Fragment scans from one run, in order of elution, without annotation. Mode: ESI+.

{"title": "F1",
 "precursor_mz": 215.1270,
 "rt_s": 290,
 "peakList": [[105.056, 100], [106.062, 34], [132.907, 33], [133.934, 22], [155.143, 36], [173.083, 38], [174.135, 24], [191.082, 40], [194.090, 36], [215.127, 49]]}

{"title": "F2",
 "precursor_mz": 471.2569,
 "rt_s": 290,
 "peakList": [[90.975, 32], [95.085, 33], [105.066, 33], [107.089, 31], [137.139, 29], [151.107, 32], [157.125, 33], [160.111, 29], [167.075, 32], [181.127, 29], [193.085, 33], [195.109, 35], [200.973, 29], [202.129, 27], [209.055, 32], [209.078, 31], [226.218, 28], [227.136, 100], [228.057, 27], [245.137, 43], [252.153, 40], [272.257, 33], [273.087, 27], [275.163, 28], [277.145, 41], [285.046, 30], [285.170, 29], [288.176, 42], [329.140, 34], [369.172, 35], [399.728, 43], [424.193, 41], [429.361, 27], [453.250, 74], [469.266, 39], [471.250, 37]]}

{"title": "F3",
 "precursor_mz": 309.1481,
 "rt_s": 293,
 "peakList": [[109.067, 19], [109.101, 14], [115.048, 14], [119.012, 15], [157.108, 20], [161.075, 20], [163.079, 20], [165.085, 17], [175.074, 15], [181.127, 17], [185.094, 17], [202.075, 21], [202.112, 22], [207.079, 18], [214.089, 19], [221.096, 17], [223.068, 17], [224.074, 16], [227.062, 33], [231.079, 17], [235.070, 26], [241.142, 16], [252.084, 22], [265.167, 16], [267.106, 40], [268.186, 15], [270.951, 15], [275.299, 20], [290.169, 20], [291.079, 19], [291.204, 19], [300.163, 15], [301.140, 15], [307.161, 17], [307.204, 15], [309.149, 100]]}

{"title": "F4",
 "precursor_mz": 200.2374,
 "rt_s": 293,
 "peakList": [[109.103, 7], [116.969, 8], [129.825, 7], [140.964, 10], [155.015, 8], [170.083, 1], [172.814, 9], [180.950, 6], [188.098, 10], [193.993, 5], [200.237, 100]]}

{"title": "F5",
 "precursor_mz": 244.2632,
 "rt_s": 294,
 "peakList": [[91.055, 11], [93.019, 9], [145.002, 11], [167.178, 10], [183.055, 10], [185.961, 3], [190.041, 8], [196.973, 6], [201.976, 6], [203.143, 7], [205.091, 10], [207.134, 8], [214.112, 8], [219.068, 8], [226.138, 2], [230.976, 9], [233.064, 9], [235.089, 8], [244.265, 100]]}

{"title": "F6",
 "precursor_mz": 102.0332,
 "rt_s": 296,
 "peakList": [[79.017, 100], [88.024, 47], [90.975, 12], [91.024, 21], [97.027, 26], [97.043, 5], [99.968, 8], [100.032, 23], [100.060, 12]]}

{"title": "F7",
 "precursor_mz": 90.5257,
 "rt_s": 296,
 "peakList": [[79.017, 45], [88.024, 100], [88.045, 5], [89.006, 17], [89.019, 23]]}

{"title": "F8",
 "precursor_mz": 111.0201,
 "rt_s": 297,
 "peakList": [[79.019, 81], [83.059, 14], [88.004, 78], [88.023, 53], [91.062, 23], [97.012, 79], [97.033, 86], [97.951, 68], [98.972, 42], [99.014, 86], [100.010, 85], [100.033, 91], [109.016, 100], [109.036, 64]]}

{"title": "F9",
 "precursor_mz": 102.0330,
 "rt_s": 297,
 "peakList": [[75.894, 9], [79.018, 65], [79.099, 7], [79.920, 8], [82.021, 20], [82.055, 6], [84.958, 19], [88.023, 100], [97.025, 17], [99.869, 6], [100.032, 37]]}

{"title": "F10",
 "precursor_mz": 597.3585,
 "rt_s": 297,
 "peakList": [[117.093, 23], [123.080, 21], [167.081, 23], [195.137, 19], [197.132, 21], [215.106, 19], [219.139, 37], [230.244, 20], [251.105, 19], [251.136, 21], [269.074, 20], [287.126, 19], [288.295, 22], [291.208, 19], [310.263, 36], [311.222, 20], [338.100, 21], [351.221, 25], [352.183, 20], [369.252, 21], [399.176, 20], [409.172, 27], [411.161, 23], [419.191, 22], [433.197, 22], [437.207, 23], [449.140, 21], [458.156, 20], [480.082, 20], [501.237, 22], [523.131, 20], [530.646, 20], [580.360, 21], [582.678, 21], [595.344, 32], [597.357, 100]]}

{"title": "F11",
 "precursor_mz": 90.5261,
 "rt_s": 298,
 "peakList": [[78.927, 15], [79.017, 100], [79.037, 29], [88.002, 21], [88.023, 59], [89.021, 20]]}

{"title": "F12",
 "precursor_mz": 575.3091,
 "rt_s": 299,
 "peakList": [[105.074, 53], [111.078, 57], [133.102, 55], [164.084, 54], [171.101, 90], [185.091, 61], [185.121, 100], [190.126, 52], [191.134, 53], [199.037, 50], [207.107, 53], [221.084, 56], [223.092, 61], [227.129, 95], [229.089, 50], [233.101, 72], [234.102, 57], [249.188, 62], [307.225, 59], [309.105, 55], [370.151, 63], [376.226, 56], [389.784, 52], [395.233, 54], [399.124, 50], [413.214, 52], [477.277, 66], [487.353, 51], [515.217, 51], [519.296, 62], [528.996, 52], [531.237, 54], [533.248, 60], [538.990, 57], [557.308, 68], [573.271, 55]]}

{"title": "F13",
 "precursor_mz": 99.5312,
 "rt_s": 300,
 "peakList": [[88.025, 100], [91.003, 48], [91.028, 60], [97.008, 71]]}

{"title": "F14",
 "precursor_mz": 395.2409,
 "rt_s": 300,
 "peakList": [[122.097, 23], [144.110, 20], [151.105, 23], [153.095, 52], [159.095, 30], [167.107, 27], [175.121, 25], [179.102, 22], [196.080, 27], [207.145, 27], [212.235, 20], [224.957, 29], [230.241, 31], [231.248, 23], [239.061, 23], [249.226, 20], [255.091, 22], [261.151, 27], [277.148, 21], [284.139, 24], [285.120, 22], [285.150, 24], [285.180, 36], [289.217, 21], [333.192, 27], [338.660, 22], [341.196, 23], [342.167, 23], [349.160, 20], [351.179, 27], [366.149, 22], [378.221, 21], [384.201, 37], [393.204, 29], [393.296, 24], [395.241, 100]]}

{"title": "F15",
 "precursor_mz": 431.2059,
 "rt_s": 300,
 "peakList": [[107.083, 36], [119.092, 32], [121.046, 43], [129.053, 33], [133.068, 100], [134.067, 29], [144.933, 30], [157.091, 29], [171.045, 31], [183.095, 33], [217.154, 44], [230.252, 32], [231.257, 33], [242.058, 34], [245.130, 30], [255.053, 31], [266.998, 32], [273.078, 33], [289.065, 40], [293.082, 33], [297.134, 51], [298.277, 35], [299.154, 31], [303.089, 31], [307.089, 30], [333.182, 40], [352.415, 36], [362.688, 38], [366.336, 35], [379.417, 41], [379.735, 43], [402.203, 35], [403.105, 52], [405.138, 31], [406.100, 49], [411.250, 31]]}

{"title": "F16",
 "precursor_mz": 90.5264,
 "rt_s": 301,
 "peakList": [[79.016, 100], [79.327, 3], [88.024, 64], [90.526, 20]]}

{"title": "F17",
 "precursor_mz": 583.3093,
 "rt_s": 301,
 "peakList": [[99.065, 21], [123.036, 18], [133.104, 18], [171.110, 36], [195.053, 19], [195.117, 17], [209.132, 17], [230.244, 22], [237.169, 17], [238.160, 17], [252.153, 17], [259.096, 18], [261.131, 22], [283.147, 19], [285.103, 24], [293.143, 18], [311.221, 19], [337.113, 18], [339.203, 19], [351.205, 18], [353.192, 20], [355.312, 21], [360.210, 20], [372.222, 17], [395.106, 20], [412.247, 19], [467.244, 17], [480.728, 21], [493.213, 19], [504.848, 22], [512.339, 18], [548.354, 18], [559.248, 17], [581.294, 24], [581.385, 31], [583.315, 100]]}

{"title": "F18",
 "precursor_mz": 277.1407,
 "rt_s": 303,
 "peakList": [[99.079, 14], [137.122, 41], [141.084, 12], [147.943, 4], [149.025, 41], [153.951, 21], [162.114, 32], [177.163, 29], [181.113, 37], [193.192, 19], [203.064, 47], [211.985, 29], [221.037, 36], [223.160, 30], [228.006, 44], [233.028, 37], [233.113, 48], [235.089, 24], [237.055, 39], [247.078, 30], [253.093, 40], [259.131, 32], [259.170, 31], [275.163, 46], [277.142, 100]]}

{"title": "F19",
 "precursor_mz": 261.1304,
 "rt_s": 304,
 "peakList": [[95.090, 20], [155.037, 20], [159.017, 10], [159.112, 22], [163.144, 19], [165.062, 19], [185.129, 9], [192.043, 23], [203.143, 13], [207.102, 28], [211.019, 15], [219.094, 23], [227.168, 20], [230.746, 18], [241.114, 22], [243.065, 12], [244.137, 15], [249.097, 17], [261.129, 100]]}

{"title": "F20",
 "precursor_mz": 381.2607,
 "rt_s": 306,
 "peakList": [[119.088, 16], [135.118, 9], [153.073, 13], [155.074, 10], [166.102, 9], [175.032, 9], [189.120, 10], [197.124, 8], [201.973, 8], [210.152, 8], [211.140, 8], [220.144, 10], [225.142, 9], [226.138, 10], [262.100, 8], [295.137, 8], [297.112, 11], [317.159, 9], [320.203, 8], [322.305, 9], [327.254, 9], [330.217, 9], [331.161, 8], [333.193, 8], [342.189, 8], [347.033, 10], [347.218, 8], [347.263, 12], [348.146, 11], [349.298, 8], [360.213, 8], [362.260, 8], [379.206, 10], [379.255, 9], [379.445, 13], [381.262, 100]]}

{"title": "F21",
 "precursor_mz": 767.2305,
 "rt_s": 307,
 "peakList": [[173.107, 15], [180.977, 15], [181.121, 18], [201.058, 17], [223.077, 19], [225.097, 13], [230.281, 13], [235.129, 16], [283.161, 14], [294.283, 16], [299.199, 15], [349.198, 15], [361.162, 14], [365.062, 38], [366.069, 22], [368.247, 15], [370.082, 13], [387.128, 13], [393.227, 16], [394.956, 13], [395.110, 100], [396.113, 15], [409.214, 13], [421.006, 14], [495.293, 13], [570.340, 13], [586.147, 18], [597.350, 13], [627.250, 13], [642.353, 15], [691.355, 13], [713.428, 14], [763.493, 17], [764.469, 18], [764.477, 18], [765.416, 23]]}

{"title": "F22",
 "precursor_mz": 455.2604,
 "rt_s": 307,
 "peakList": [[80.055, 39], [95.085, 51], [129.051, 41], [132.114, 45], [146.998, 35], [157.091, 38], [178.988, 51], [211.126, 40], [212.139, 43], [214.089, 38], [227.075, 44], [227.129, 43], [230.136, 35], [230.251, 40], [235.157, 39], [256.027, 35], [256.132, 45], [283.110, 43], [309.129, 46], [317.141, 41], [323.188, 37], [354.173, 43], [385.188, 43], [393.210, 40], [395.108, 37], [396.115, 37], [411.236, 38], [424.751, 38], [425.087, 55], [425.206, 41], [425.670, 41], [439.270, 45], [444.214, 35], [453.187, 83], [453.249, 45], [455.264, 100]]}

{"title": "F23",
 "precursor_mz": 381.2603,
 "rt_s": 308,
 "peakList": [[123.080, 9], [151.109, 7], [152.070, 7], [153.889, 7], [172.100, 8], [177.081, 11], [183.095, 11], [193.098, 8], [196.105, 8], [198.089, 12], [209.080, 9], [223.131, 10], [231.248, 8], [232.136, 13], [249.179, 7], [265.109, 8], [270.253, 14], [273.183, 8], [277.091, 10], [288.832, 8], [293.286, 9], [307.159, 8], [310.323, 8], [319.051, 8], [320.292, 8], [325.187, 7], [329.161, 9], [340.175, 7], [342.163, 9], [361.160, 11], [363.232, 9], [364.324, 9], [365.213, 10], [369.187, 7], [379.201, 7], [381.260, 100]]}

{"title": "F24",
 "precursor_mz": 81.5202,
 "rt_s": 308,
 "peakList": [[79.018, 100]]}

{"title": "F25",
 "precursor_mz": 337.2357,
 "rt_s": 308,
 "peakList": [[79.058, 23], [95.083, 14], [102.065, 20], [113.099, 13], [114.967, 15], [119.088, 17], [123.073, 23], [133.099, 16], [148.120, 13], [149.013, 22], [156.064, 19], [159.115, 18], [163.081, 21], [200.139, 20], [225.038, 19], [227.063, 15], [239.125, 19], [240.065, 14], [247.182, 19], [277.178, 19], [282.280, 19], [291.113, 13], [291.228, 16], [293.208, 17], [310.211, 15], [311.078, 15], [313.082, 20], [313.163, 17], [315.166, 15], [315.778, 14], [317.105, 20], [319.200, 16], [320.296, 21], [323.674, 17], [335.219, 28], [337.235, 100]]}

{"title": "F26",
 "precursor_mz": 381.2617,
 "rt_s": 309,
 "peakList": [[121.064, 10], [123.118, 10], [126.101, 7], [166.096, 7], [167.036, 8], [175.119, 9], [191.065, 7], [230.243, 7], [233.122, 10], [249.047, 7], [259.975, 8], [287.163, 7], [292.156, 7], [295.226, 8], [300.163, 8], [305.281, 8], [310.162, 7], [310.916, 9], [326.164, 8], [331.168, 8], [338.316, 9], [345.196, 8], [346.110, 7], [349.190, 8], [359.938, 8], [361.102, 7], [363.185, 10], [363.251, 7], [365.271, 8], [371.224, 7], [379.142, 12], [379.180, 7], [379.209, 19], [379.245, 11], [379.738, 9], [381.263, 100]]}

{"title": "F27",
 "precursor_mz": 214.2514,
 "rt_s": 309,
 "peakList": [[84.957, 12], [125.992, 10], [144.001, 19], [170.052, 14], [170.132, 2], [184.074, 10], [184.923, 8], [192.019, 9], [214.252, 100]]}

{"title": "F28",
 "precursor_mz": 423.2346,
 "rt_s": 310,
 "peakList": [[83.048, 24], [86.104, 26], [95.050, 21], [96.869, 18], [125.060, 20], [129.060, 28], [129.109, 20], [135.084, 22], [151.105, 20], [157.048, 21], [165.126, 18], [183.068, 28], [204.134, 26], [211.036, 27], [236.104, 26], [243.177, 18], [249.198, 17], [264.121, 19], [284.065, 36], [302.129, 19], [305.184, 26], [311.197, 20], [324.140, 21], [339.115, 23], [341.163, 20], [354.139, 30], [359.202, 18], [367.995, 20], [374.183, 18], [376.280, 21], [377.304, 21], [383.432, 18], [404.245, 26], [407.296, 19], [421.264, 39], [423.239, 100]]}

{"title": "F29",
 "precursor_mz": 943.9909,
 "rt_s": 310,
 "peakList": [[125.109, 34], [157.093, 49], [226.099, 26], [261.147, 27], [268.186, 37], [309.847, 35], [323.134, 31], [323.177, 28], [330.209, 34], [333.123, 31], [363.154, 28], [381.175, 44], [389.155, 28], [391.191, 33], [413.295, 50], [435.162, 38], [450.317, 31], [451.191, 29], [513.178, 42], [519.777, 41], [521.298, 31], [523.203, 28], [545.176, 44], [548.727, 31], [555.353, 35], [577.333, 46], [632.385, 34], [731.196, 36], [745.424, 35], [754.417, 26], [809.228, 28], [846.047, 57], [921.822, 27], [925.578, 29], [941.536, 28], [944.003, 100]]}

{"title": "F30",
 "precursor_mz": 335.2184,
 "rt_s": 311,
 "peakList": [[95.085, 29], [107.065, 29], [107.967, 26], [129.988, 24], [133.102, 23], [137.059, 21], [175.090, 20], [198.967, 18], [204.098, 22], [214.156, 27], [222.101, 32], [224.059, 19], [241.142, 25], [243.092, 20], [247.892, 30], [256.081, 22], [261.016, 20], [264.108, 30], [264.134, 27], [273.262, 22], [275.127, 35], [285.093, 18], [299.206, 35], [301.102, 19], [303.147, 19], [306.131, 30], [306.165, 27], [308.161, 19], [312.163, 25], [314.143, 20], [315.198, 30], [325.169, 33], [330.926, 25], [333.154, 22], [333.194, 24], [335.223, 100]]}

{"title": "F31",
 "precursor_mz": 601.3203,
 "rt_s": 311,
 "peakList": [[125.097, 67], [162.107, 39], [165.095, 55], [169.101, 33], [177.092, 34], [189.115, 39], [209.109, 33], [223.074, 37], [227.125, 50], [235.132, 32], [243.127, 69], [259.151, 48], [265.144, 43], [268.263, 44], [291.048, 33], [303.122, 34], [357.206, 32], [371.125, 34], [381.016, 33], [383.250, 36], [394.319, 32], [395.221, 40], [413.220, 48], [413.260, 37], [429.180, 36], [493.223, 42], [563.261, 45], [579.037, 37], [583.324, 88], [584.319, 71], [586.351, 36], [587.835, 34], [590.817, 56], [594.221, 39], [598.326, 100], [599.339, 36]]}

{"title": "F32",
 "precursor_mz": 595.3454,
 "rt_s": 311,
 "peakList": [[91.057, 17], [102.067, 21], [121.101, 21], [125.100, 18], [191.108, 18], [196.077, 20], [209.106, 17], [229.080, 20], [230.249, 18], [238.191, 19], [248.084, 19], [262.923, 20], [293.175, 20], [293.215, 17], [294.150, 17], [307.159, 20], [317.237, 18], [335.234, 18], [340.168, 19], [344.092, 31], [376.018, 21], [387.238, 18], [394.316, 17], [395.098, 18], [395.201, 18], [410.214, 18], [416.232, 18], [423.234, 18], [465.667, 25], [470.217, 24], [477.256, 24], [555.105, 17], [560.803, 20], [593.318, 28], [593.387, 50], [595.350, 100]]}

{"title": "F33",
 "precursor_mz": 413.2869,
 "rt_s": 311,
 "peakList": [[97.065, 84], [121.097, 72], [125.069, 64], [135.077, 69], [143.101, 76], [170.127, 73], [177.131, 81], [179.980, 70], [207.137, 62], [210.802, 85], [211.065, 100], [230.250, 87], [242.120, 88], [243.131, 70], [245.068, 89], [256.154, 78], [257.127, 64], [307.265, 73], [310.166, 69], [314.129, 82], [317.187, 64], [321.091, 62], [321.141, 62], [329.140, 85], [340.131, 82], [353.110, 87], [355.181, 77], [371.240, 91], [372.257, 74], [375.154, 72], [381.195, 74], [394.256, 65], [395.280, 72], [402.179, 80], [403.210, 65], [411.379, 62]]}

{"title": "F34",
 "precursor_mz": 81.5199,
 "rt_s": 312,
 "peakList": [[79.019, 100]]}

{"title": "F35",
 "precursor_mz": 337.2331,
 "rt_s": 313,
 "peakList": [[97.990, 28], [123.078, 35], [125.098, 39], [145.103, 33], [148.120, 37], [153.095, 39], [171.073, 43], [186.165, 48], [209.052, 31], [209.158, 23], [221.093, 44], [229.113, 24], [237.147, 52], [265.141, 20], [267.099, 43], [272.098, 22], [273.094, 35], [277.078, 33], [277.174, 29], [281.168, 34], [295.164, 23], [296.194, 26], [302.201, 26], [303.039, 32], [310.229, 19], [316.167, 48], [319.211, 32], [334.294, 29], [334.706, 37], [335.128, 33], [335.183, 71], [335.215, 55], [335.248, 27], [337.237, 100]]}

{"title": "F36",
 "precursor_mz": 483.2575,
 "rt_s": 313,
 "peakList": [[121.066, 6], [121.112, 7], [125.097, 14], [133.083, 7], [177.009, 6], [189.106, 6], [189.131, 7], [190.128, 6], [207.107, 7], [211.092, 7], [211.155, 6], [232.129, 6], [239.124, 15], [240.128, 7], [245.137, 6], [259.128, 7], [267.122, 7], [267.206, 6], [295.153, 20], [295.195, 6], [301.167, 6], [306.207, 6], [313.145, 6], [339.800, 7], [343.128, 6], [392.140, 6], [405.162, 6], [416.168, 8], [432.124, 6], [440.743, 7], [465.267, 7], [473.342, 6], [480.304, 10], [481.181, 7], [481.274, 12], [483.257, 100]]}

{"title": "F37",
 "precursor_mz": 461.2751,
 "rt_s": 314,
 "peakList": [[110.069, 19], [119.085, 17], [125.097, 17], [137.097, 21], [147.121, 17], [171.101, 27], [185.123, 16], [189.110, 23], [215.930, 19], [217.142, 22], [227.132, 35], [227.180, 24], [228.141, 26], [230.251, 80], [241.105, 18], [245.137, 100], [251.077, 19], [273.175, 19], [273.186, 21], [274.178, 17], [306.155, 16], [319.182, 19], [333.209, 21], [338.667, 21], [375.226, 16], [391.134, 18], [394.314, 18], [413.209, 19], [419.170, 18], [427.248, 17], [431.194, 24], [434.685, 24], [443.256, 33], [444.262, 19], [459.235, 24], [459.478, 17]]}

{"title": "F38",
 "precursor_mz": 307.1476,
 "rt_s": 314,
 "peakList": [[97.098, 56], [123.082, 46], [135.116, 40], [155.005, 38], [161.097, 9], [179.118, 39], [181.161, 50], [182.068, 64], [199.062, 37], [210.092, 42], [211.053, 44], [214.039, 40], [227.051, 35], [227.123, 28], [230.250, 33], [235.208, 15], [239.011, 46], [245.068, 52], [245.121, 52], [245.142, 68], [247.069, 50], [255.136, 52], [263.198, 50], [266.182, 32], [272.098, 36], [273.160, 20], [274.705, 26], [275.100, 50], [284.139, 41], [285.126, 39], [289.146, 53], [291.199, 35], [300.143, 35], [301.102, 51], [305.160, 51], [307.147, 100]]}

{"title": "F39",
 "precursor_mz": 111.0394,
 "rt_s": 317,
 "peakList": [[79.017, 64], [88.004, 99], [88.030, 93], [89.002, 84], [97.027, 84], [100.010, 100], [109.022, 74]]}

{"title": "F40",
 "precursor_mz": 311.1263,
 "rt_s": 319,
 "peakList": [[109.103, 6], [142.939, 20], [154.037, 4], [155.105, 4], [159.100, 4], [163.104, 4], [165.135, 5], [167.113, 4], [169.085, 4], [173.122, 5], [186.018, 4], [189.128, 4], [195.136, 5], [207.134, 5], [211.134, 4], [217.163, 4], [241.079, 4], [241.201, 4], [245.161, 4], [251.158, 4], [254.123, 6], [268.263, 8], [274.177, 4], [277.174, 4], [277.217, 3], [278.099, 5], [288.115, 5], [293.170, 3], [295.229, 4], [302.152, 6], [305.086, 3], [309.163, 5], [309.209, 6], [311.127, 100]]}

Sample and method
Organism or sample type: Homo sapiens
MS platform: maXis
Material: hand skin swab
Time: 4 months after first collection (Time2)
Extract: ethanol-water (1:1)
Method: maXis Impact, ESI positive
Title: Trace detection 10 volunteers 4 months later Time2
